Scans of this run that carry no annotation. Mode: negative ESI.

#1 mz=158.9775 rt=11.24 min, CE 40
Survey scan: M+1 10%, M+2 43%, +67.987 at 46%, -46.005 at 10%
strong (>30%): 102.9875 130.9825
medium (5-30%): 70.9976 86.9926 114.9875 158.9772
weak (<5%): 99.9245 115.9194 131.9828 144.9984

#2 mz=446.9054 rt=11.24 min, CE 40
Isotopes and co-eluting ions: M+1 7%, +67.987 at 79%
strong (>30%): 146.9601 174.9552 242.9431
medium (5-30%): 310.9315
weak (<5%): 118.9648

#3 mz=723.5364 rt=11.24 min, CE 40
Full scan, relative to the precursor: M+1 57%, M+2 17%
strong (>30%): 115.9195 130.9430
medium (5-30%): 100.9323 110.9744 112.9844
weak (<5%): 99.9246 127.0092 216.9798 348.0041 519.2615

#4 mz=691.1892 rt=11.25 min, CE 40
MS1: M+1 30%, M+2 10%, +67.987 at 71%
strong (>30%): 112.9844 351.2522
medium (5-30%): 180.9713 218.9058 218.9327 248.9604 283.2636 316.9490 419.2394 487.2271

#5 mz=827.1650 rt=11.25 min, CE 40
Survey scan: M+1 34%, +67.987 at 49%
strong (>30%): 112.9844
medium (5-30%): 180.9722 248.9605 283.2652 316.9485 351.2524 384.9373 419.2396 487.2285 555.2131

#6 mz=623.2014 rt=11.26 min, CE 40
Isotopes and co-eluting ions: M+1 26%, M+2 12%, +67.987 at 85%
strong (>30%): 112.9843 283.2638 351.2516
medium (5-30%): 78.9577 152.9949 180.9728 248.9588 419.2413 487.2278
weak (<5%): 281.2658

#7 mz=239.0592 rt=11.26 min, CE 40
strong (>30%): 102.9556 223.0278
medium (5-30%): 74.9898 91.0211 112.9847 219.2184 224.0294
weak (<5%): 93.0001 198.9989 206.9961

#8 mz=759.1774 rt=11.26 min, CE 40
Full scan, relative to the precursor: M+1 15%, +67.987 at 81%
strong (>30%): 112.9843
medium (5-30%): 180.9725 248.9608 283.2643 316.9481 351.2502 419.2397 487.2251
weak (<5%): 100.0278 751.8691

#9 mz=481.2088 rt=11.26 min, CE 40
strong (>30%): 218.9315 253.2169 413.2220
medium (5-30%): 78.9580 118.9647 146.9601 152.9944 174.9554 253.2448 383.2133

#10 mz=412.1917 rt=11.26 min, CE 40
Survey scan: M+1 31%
strong (>30%): 99.9247 115.9194 116.9274 283.2651 386.2131
medium (5-30%): 118.9655 207.8970 218.9291 383.2134 412.1934

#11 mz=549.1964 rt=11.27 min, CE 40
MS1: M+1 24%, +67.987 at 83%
strong (>30%): 146.9603 174.9553 217.9017 413.2217
medium (5-30%): 78.9577 118.9649 242.9426 253.2171 385.2296 481.2563

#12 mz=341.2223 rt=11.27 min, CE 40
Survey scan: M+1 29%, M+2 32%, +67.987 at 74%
strong (>30%): 219.0082 283.2647 341.2224
medium (5-30%): 74.0151 120.8729 129.0823 216.9883 219.0345

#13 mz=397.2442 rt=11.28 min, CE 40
strong (>30%): 341.2552 369.2487 397.2445
medium (5-30%): 90.9324 115.9195 146.9222 192.9286 260.9022 283.2654 339.2386

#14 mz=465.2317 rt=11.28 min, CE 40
strong (>30%): 217.7580 267.2330 268.2364 397.2438
medium (5-30%): 78.9580 115.9197 130.9827 158.9780 341.2556 369.2507

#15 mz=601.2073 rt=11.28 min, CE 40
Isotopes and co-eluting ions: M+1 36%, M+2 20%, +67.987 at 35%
strong (>30%): 130.9825 158.9776 218.2094 218.2359 369.2506 397.2440 465.2314
medium (5-30%): 115.9193 152.9951 226.9653

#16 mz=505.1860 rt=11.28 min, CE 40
strong (>30%): 115.9193 130.9432 164.9267 217.9997 267.2340
medium (5-30%): 78.9581 100.9323 152.9950 174.9551 437.2610

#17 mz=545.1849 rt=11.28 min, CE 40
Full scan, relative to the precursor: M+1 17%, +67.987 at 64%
strong (>30%): 102.9555 152.9950 218.0151
medium (5-30%): 78.9579 217.9772 224.8551 247.0410 267.2329 283.2649 341.2236

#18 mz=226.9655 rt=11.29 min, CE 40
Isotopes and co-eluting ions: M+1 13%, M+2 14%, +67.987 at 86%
strong (>30%): 130.9825 158.9777
medium (5-30%): 70.9979 86.9926 102.9875 114.9877 218.1521
weak (<5%): 142.9916 159.9799 162.9978

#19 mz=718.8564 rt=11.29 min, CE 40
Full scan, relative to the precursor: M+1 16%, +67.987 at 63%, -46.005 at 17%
strong (>30%): 146.9601 174.9553
medium (5-30%): 242.9433 310.9295 378.9180 413.2239
weak (<5%): 112.9837 409.8396 496.3421 622.0591

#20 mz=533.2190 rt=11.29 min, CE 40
strong (>30%): 158.9771 220.7598 267.2326 268.2368 369.2489 397.2441 465.2867
medium (5-30%): 78.9578 130.9823 328.8905

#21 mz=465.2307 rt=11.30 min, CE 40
strong (>30%): 267.2329 268.2364 397.2437
medium (5-30%): 78.9578 115.9196 130.9430 130.9821 158.9775 260.9030 369.2482

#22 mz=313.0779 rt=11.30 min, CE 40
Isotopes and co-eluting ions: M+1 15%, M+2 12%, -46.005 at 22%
strong (>30%): 74.9897 91.0208 115.9196 130.9427
medium (5-30%): 69.8824 145.1613 174.9553 176.9594 258.7949 272.9942

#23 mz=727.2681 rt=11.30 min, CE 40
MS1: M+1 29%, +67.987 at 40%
strong (>30%): 295.2640 523.3041
medium (5-30%): 78.9579 112.9847 148.9553 152.9951 283.2638 316.9475 484.4732 635.2601

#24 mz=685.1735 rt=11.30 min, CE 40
strong (>30%): 146.9602 174.9553 267.2324 413.2222
medium (5-30%): 78.9575 242.9428 253.2161 267.2610 281.2476 481.2072

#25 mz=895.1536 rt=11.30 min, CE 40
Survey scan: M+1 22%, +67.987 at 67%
strong (>30%): 112.9843 248.9601
medium (5-30%): 180.9705 283.2640 316.9482 351.2513 419.2376 487.2281 487.5041 555.2189

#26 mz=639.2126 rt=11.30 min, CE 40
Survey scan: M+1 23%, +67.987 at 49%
strong (>30%): 267.2332 435.2528
medium (5-30%): 78.9578 112.9845 150.8793 167.0483 224.8483 224.8719 362.1763 503.2394

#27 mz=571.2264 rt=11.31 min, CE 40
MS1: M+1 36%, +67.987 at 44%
strong (>30%): 218.2791 267.2327 435.2509
medium (5-30%): 78.9578 152.9955 167.0108 258.2468 331.3108 470.9828 503.2392

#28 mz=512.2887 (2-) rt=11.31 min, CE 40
strong (>30%): 152.9949 267.2324
medium (5-30%): 78.9576 104.9526 112.9846 220.5081 240.9301 512.2896 603.3375 757.3376

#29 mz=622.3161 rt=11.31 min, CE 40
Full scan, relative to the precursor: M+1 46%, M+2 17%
strong (>30%): 78.9578 152.9949 218.1372 622.3151
medium (5-30%): 112.9843 218.1627 267.2328 283.2649 351.2522 354.0764

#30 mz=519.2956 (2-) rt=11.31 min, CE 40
strong (>30%): 78.9578 110.9746 152.9950 218.1288 267.2329 451.2710 519.2961
medium (5-30%): 134.0459 178.9476 178.9628

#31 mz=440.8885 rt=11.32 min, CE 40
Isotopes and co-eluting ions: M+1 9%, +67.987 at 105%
strong (>30%): 146.9601 174.9551 217.8503 304.9126
medium (5-30%): 212.1026 217.8766 310.2439

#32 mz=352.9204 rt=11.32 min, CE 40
strong (>30%): 148.9572 284.2675
medium (5-30%): 120.9610 130.9827 216.9429 283.2635 284.3014 284.9322 285.2722
weak (<5%): 174.9562

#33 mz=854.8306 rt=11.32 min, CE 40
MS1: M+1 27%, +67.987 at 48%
strong (>30%): 146.9602 174.9551 242.9427 378.9177
medium (5-30%): 240.0881 310.9305 334.0605 446.9059

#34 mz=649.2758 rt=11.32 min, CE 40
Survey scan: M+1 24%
strong (>30%): 78.9578 152.9946 171.0054
medium (5-30%): 104.9524 112.9840 267.2338 295.2636 308.9149 421.2335 649.2809

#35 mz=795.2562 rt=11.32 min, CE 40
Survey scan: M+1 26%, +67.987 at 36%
strong (>30%): 295.2644 523.3043
medium (5-30%): 90.1219 112.9844 115.9192 148.9553 378.9377 591.2949 629.8763 692.2948

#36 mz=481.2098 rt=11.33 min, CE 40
strong (>30%): 253.2173 413.2223
medium (5-30%): 78.9578 118.9648 146.9601 152.9945 174.9549 383.2103
weak (<5%): 63.9313 305.7655

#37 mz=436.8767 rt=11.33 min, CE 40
strong (>30%): 268.2364
medium (5-30%): 78.9579 110.9837 152.9953 164.9265 167.0105 267.2329 269.2110 269.2419
weak (<5%): 174.9543

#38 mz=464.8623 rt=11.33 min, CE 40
strong (>30%): 267.2329
medium (5-30%): 78.9578 196.0377 268.2363
weak (<5%): 115.9191 140.0105 214.0486 218.8430 260.9023

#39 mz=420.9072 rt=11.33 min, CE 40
strong (>30%): 253.2170
medium (5-30%): 78.9578 110.9840 148.9564 152.9948 284.9310
weak (<5%): 120.9601 167.0102 185.0209 216.9435

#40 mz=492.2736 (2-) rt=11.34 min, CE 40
strong (>30%): 78.9578 152.9948 227.2009 267.2324 295.2642 492.2782
medium (5-30%): 174.9554 218.3007 288.9363 424.2471

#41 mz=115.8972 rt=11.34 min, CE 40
strong (>30%): 99.9246
medium (5-30%): 100.9247
weak (<5%): 115.8956

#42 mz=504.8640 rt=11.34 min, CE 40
strong (>30%): 164.9261 174.9556 267.2317 268.2361 436.2527
medium (5-30%): 78.9579 136.9311 152.9948 232.9148 242.9439

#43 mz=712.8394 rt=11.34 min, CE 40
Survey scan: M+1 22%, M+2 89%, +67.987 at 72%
strong (>30%): 146.9602 174.9551 304.9134
medium (5-30%): 78.9579 152.9955 236.9485 267.2356 372.9030 440.8935 692.9579

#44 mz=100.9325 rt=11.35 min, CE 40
strong (>30%): 100.9325
weak (<5%): 85.9995

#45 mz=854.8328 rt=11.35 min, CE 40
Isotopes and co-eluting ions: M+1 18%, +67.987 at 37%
strong (>30%): 174.9551
medium (5-30%): 112.9842 146.9597 242.9438 310.9314 378.9174 446.9079
weak (<5%): 84.9092 174.9886 514.8978

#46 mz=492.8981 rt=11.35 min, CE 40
strong (>30%): 78.9578 152.9949 174.9549 227.2011 267.2330 288.9364 295.2647
medium (5-30%): 146.9604 158.9775 424.2488

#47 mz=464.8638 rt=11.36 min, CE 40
strong (>30%): 267.2331
medium (5-30%): 78.9578 196.0373 268.2361
weak (<5%): 115.9196 130.9432 140.0105 214.0474 248.9016 260.9019

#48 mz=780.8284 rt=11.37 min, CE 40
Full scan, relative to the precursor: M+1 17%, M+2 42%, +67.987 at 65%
strong (>30%): 146.9603 174.9552 304.9135
medium (5-30%): 78.9578 372.9025 435.8946 440.8891
weak (<5%): 173.9799 250.9547

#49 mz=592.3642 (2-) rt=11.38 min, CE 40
strong (>30%): 152.9947 279.2327 295.2638 296.2670 524.3074
medium (5-30%): 174.9554 217.9333 217.9597 280.2363 415.2281

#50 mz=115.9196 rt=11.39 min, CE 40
strong (>30%): 115.9196
medium (5-30%): 99.9245
weak (<5%): 100.9247

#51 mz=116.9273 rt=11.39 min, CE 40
strong (>30%): 116.9276
medium (5-30%): 99.9246
weak (<5%): 100.9247

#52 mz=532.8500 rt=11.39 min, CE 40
strong (>30%): 267.2327 464.2775
medium (5-30%): 78.9576 115.9196 130.9429 248.9012 260.9013 268.2364 328.8890 465.2812

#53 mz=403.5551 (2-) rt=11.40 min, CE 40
strong (>30%): 78.9577 115.9193 130.9429 134.0458 267.2327
medium (5-30%): 100.9322 152.9950 198.9312 218.8087 403.5565

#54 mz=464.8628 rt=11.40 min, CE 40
strong (>30%): 267.2328
medium (5-30%): 78.9578 115.9194 196.0370 260.9012 268.2365
weak (<5%): 130.9427 140.0106 214.0481 248.9016

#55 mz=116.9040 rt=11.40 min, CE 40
strong (>30%): 99.9246
medium (5-30%): 100.9247
weak (<5%): 101.9228 116.9006

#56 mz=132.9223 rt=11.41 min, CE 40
strong (>30%): 115.9195
medium (5-30%): 100.9322 116.9196 117.9174 132.9222

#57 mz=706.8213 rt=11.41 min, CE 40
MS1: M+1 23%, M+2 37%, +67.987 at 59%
strong (>30%): 146.9600 174.9551 304.9135 434.8714
medium (5-30%): 78.9579 267.2339 282.8855 502.8592 693.8298
weak (<5%): 225.2828

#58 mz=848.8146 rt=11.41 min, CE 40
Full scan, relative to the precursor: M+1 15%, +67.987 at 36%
strong (>30%): 146.9605 174.9554 304.9139 440.8874
medium (5-30%): 185.1143 203.8842 372.9005 508.8788 603.1505

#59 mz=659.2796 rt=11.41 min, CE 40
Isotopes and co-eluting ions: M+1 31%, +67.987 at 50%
strong (>30%): 295.2644 523.3044
medium (5-30%): 63.9666 69.9467 78.9578 152.9954 174.9554 223.7633

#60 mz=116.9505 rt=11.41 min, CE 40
strong (>30%): 99.9246
medium (5-30%): 100.9247 116.9480
weak (<5%): 101.9231

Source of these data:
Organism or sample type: Edwardsiella tarda
Acquired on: Agilent 6470A
Material: Bacterial cells
Treatment: exogenous L-arginine
Strain: ATCC 15947
Time: 5 h
Medium: M9 minimal medium
Run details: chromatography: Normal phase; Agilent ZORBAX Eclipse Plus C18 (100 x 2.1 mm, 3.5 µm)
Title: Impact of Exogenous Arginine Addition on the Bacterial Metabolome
